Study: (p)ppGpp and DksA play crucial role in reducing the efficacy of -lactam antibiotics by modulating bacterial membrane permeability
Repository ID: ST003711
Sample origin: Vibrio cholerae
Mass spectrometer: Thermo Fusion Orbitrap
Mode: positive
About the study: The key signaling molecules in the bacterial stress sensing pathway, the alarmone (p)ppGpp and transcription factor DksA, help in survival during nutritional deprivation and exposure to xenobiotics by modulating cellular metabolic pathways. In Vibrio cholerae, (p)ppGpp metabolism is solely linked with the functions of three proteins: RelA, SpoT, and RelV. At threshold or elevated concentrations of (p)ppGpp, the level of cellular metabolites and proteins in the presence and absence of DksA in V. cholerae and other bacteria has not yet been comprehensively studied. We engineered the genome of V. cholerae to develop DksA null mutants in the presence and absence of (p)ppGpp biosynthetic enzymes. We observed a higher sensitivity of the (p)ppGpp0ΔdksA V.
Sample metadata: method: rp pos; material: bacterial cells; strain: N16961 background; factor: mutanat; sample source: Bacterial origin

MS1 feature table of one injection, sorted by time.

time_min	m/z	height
9.14	256.0792	6.0e3
9.17	184.0581	3.2e4
9.17	401.1597	2.9e4
9.17	279.1203	2.9e4
9.17	163.0390	2.8e4
9.17	225.1485	2.0e4
9.17	115.1118	1.9e4
9.17	251.1281	1.8e4
9.17	288.1806	9.8e3
9.17	313.1988	8.7e3
9.17	237.1487	8.2e3
9.17	134.0380	7.2e3
9.17	136.1050	5.7e3
9.20	193.1224	2.5e4
9.20	452.2775	1.4e4
9.20	442.1555	1.2e4
9.20	215.1045	1.2e4
9.20	229.1434	9.3e3
9.20	302.1444	8.4e3
9.20	169.0859	6.5e3
9.20	192.0085	4.9e3
9.23	159.1169	1.8e4
9.23	282.2217	1.5e4
9.23	207.1367	7.6e3
9.23	229.1799	7.0e3
9.26	489.2308	2.9e4
9.26	243.1955	2.5e4
9.26	283.1178	2.2e4
9.26	299.1244	1.5e4
9.26	137.0962	1.3e4
9.26	162.9737	9.6e3
9.29	253.0835	2.9e4
9.29	185.0961	1.6e4
9.29	231.0998	1.6e4
9.29	121.1013	1.5e4
9.29	446.2174	1.4e4
9.29	451.1728	1.3e4
9.29	241.1799	9.1e3
9.29	504.3063	9.1e3
9.29	233.0770	7.2e3
9.29	339.3453	6.3e3
9.29	231.1356	5.6e3
9.29	149.1325	5.2e3
9.32	261.1460	3.0e4
9.32	465.2614	6.8e3
9.32	253.1799	5.6e3
9.35	271.1305	2.8e4
9.35	205.1224	1.6e4
9.35	263.1638	1.0e4
9.35	174.1278	1.0e4
9.35	147.1200	1.0e4
9.35	378.2400	9.8e3
9.35	207.1377	8.8e3
9.35	740.5105	7.0e3
9.38	267.1590	2.8e4
9.38	177.1274	2.2e4
9.38	357.1472	1.5e4
9.38	175.1118	1.2e4
9.38	319.1887	7.4e3
9.41	225.1486	2.8e4
9.41	313.1765	1.4e4
9.44	434.1751	3.3e4
9.44	437.3121	2.4e4
9.44	291.1940	2.3e4
9.44	590.3778	2.1e4
9.44	510.3371	1.7e4
9.47	488.3594	2.6e4
9.47	382.2098	2.5e4
9.47	423.3235	2.4e4
9.47	393.3832	2.2e4
9.47	398.1423	1.9e4
9.47	393.1895	1.7e4
9.50	87.0442	2.5e4
9.50	165.1274	1.5e4
9.50	183.1380	1.5e4
9.50	270.2792	1.3e4
9.53	257.1148	2.9e4
9.53	235.1330	2.7e4
9.53	341.3163	2.4e4
9.53	233.1519	1.0e4
9.53	213.1486	9.5e3
9.56	321.1309	2.6e4
9.56	263.0562	2.0e4
9.56	403.1751	1.8e4
9.56	277.1408	1.5e4
9.56	127.0346	8.7e3
9.59	325.2713	2.3e4
9.59	227.2006	2.0e4
9.59	379.2820	1.8e4
9.59	237.1850	1.6e4
9.59	478.3680	1.6e4
9.59	303.2895	1.5e4
9.59	339.2895	1.2e4
9.59	147.1200	1.1e4
9.59	372.3191	1.1e4
9.59	107.9669	1.0e4
9.59	121.1013	8.1e3
9.62	162.9912	1.9e4
9.62	259.1304	1.4e4
9.62	80.9480	1.2e4
9.65	141.0911	1.6e4
9.65	81.0172	7.7e3
9.68	135.0805	3.0e4
9.68	237.1489	1.9e4
9.68	193.1223	1.3e4
9.68	239.1252	1.1e4
9.71	207.1378	1.4e4
9.71	474.2600	1.3e4
9.73	317.1410	2.8e4
9.73	371.1627	1.6e4
9.73	189.1274	1.5e4
9.73	255.1354	1.4e4
9.73	132.1020	1.3e4
9.73	251.1617	1.1e4
9.73	154.9557	1.0e4
9.73	197.0178	8.9e3
9.73	103.9782	7.8e3
9.76	157.0836	3.0e4
9.76	373.3789	2.1e4
9.76	555.2567	2.0e4
9.76	295.1516	1.5e4
9.76	253.1802	1.5e4
9.76	307.1908	1.3e4
9.76	845.4642	1.3e4
9.76	151.0452	1.1e4
9.79	237.1459	3.2e4
9.79	184.0580	2.4e4
9.79	213.1249	1.8e4
9.79	531.2587	1.0e4
9.79	199.0941	1.0e4
9.79	162.9737	9.1e3
9.79	365.1055	9.0e3
9.79	289.1797	8.5e3
9.82	191.1430	2.3e4
9.82	553.2409	2.0e4
9.82	168.9800	1.7e4
9.82	317.3244	1.7e4
9.82	187.1117	1.6e4
9.82	237.1852	1.5e4
9.82	214.1131	1.3e4
9.82	202.0331	1.1e4
9.82	131.9614	9.5e3
9.82	225.1851	8.6e3
9.85	454.2929	2.6e4
9.85	823.4827	1.2e4
9.85	453.2809	1.1e4
9.85	223.2057	1.1e4
9.85	257.1359	1.0e4
9.85	313.1988	8.7e3
9.85	183.1744	8.5e3
9.85	233.1508	8.3e3
9.88	386.2263	2.5e4
9.88	253.1409	2.5e4
9.88	806.4181	1.5e4
9.88	735.4960	1.5e4
9.88	720.4904	1.4e4
9.88	816.4472	1.3e4
9.88	784.4972	1.1e4
9.88	776.4243	1.1e4
9.91	740.5115	3.2e4
9.91	367.2092	2.4e4
9.91	337.0749	1.7e4
9.91	175.9852	1.1e4
9.91	209.1900	9.8e3
9.94	921.5079	1.6e4
9.94	442.3011	1.2e4
9.94	191.1794	1.1e4
9.94	163.0390	7.6e3
9.97	303.2893	3.1e4
9.97	289.1409	2.7e4
9.97	677.4807	2.4e4
9.97	209.1536	2.4e4
9.97	331.1883	2.4e4
9.97	320.3160	1.9e4
9.97	335.2191	1.7e4
9.97	595.9199	1.5e4
9.97	800.4749	1.2e4
9.97	621.4187	8.7e3
9.97	392.2876	8.6e3
9.97	362.3394	8.4e3
10.00	672.5258	2.9e4
10.00	247.1695	2.1e4
10.00	611.4730	2.1e4
10.00	206.1023	1.4e4
10.00	267.1954	1.4e4
10.00	747.5735	1.4e4
10.00	735.9976	1.2e4
10.00	513.2484	1.1e4
10.00	193.1224	9.7e3
10.00	569.5699	8.4e3
10.00	105.0398	7.7e3
10.03	441.2976	3.3e4
10.03	221.1173	3.2e4
10.03	213.1849	2.7e4
10.03	567.4469	2.4e4
10.03	376.3058	2.2e4
10.03	742.4711	2.1e4
10.03	282.2792	1.3e4
10.03	313.2375	8.4e3
10.06	645.4490	3.3e4
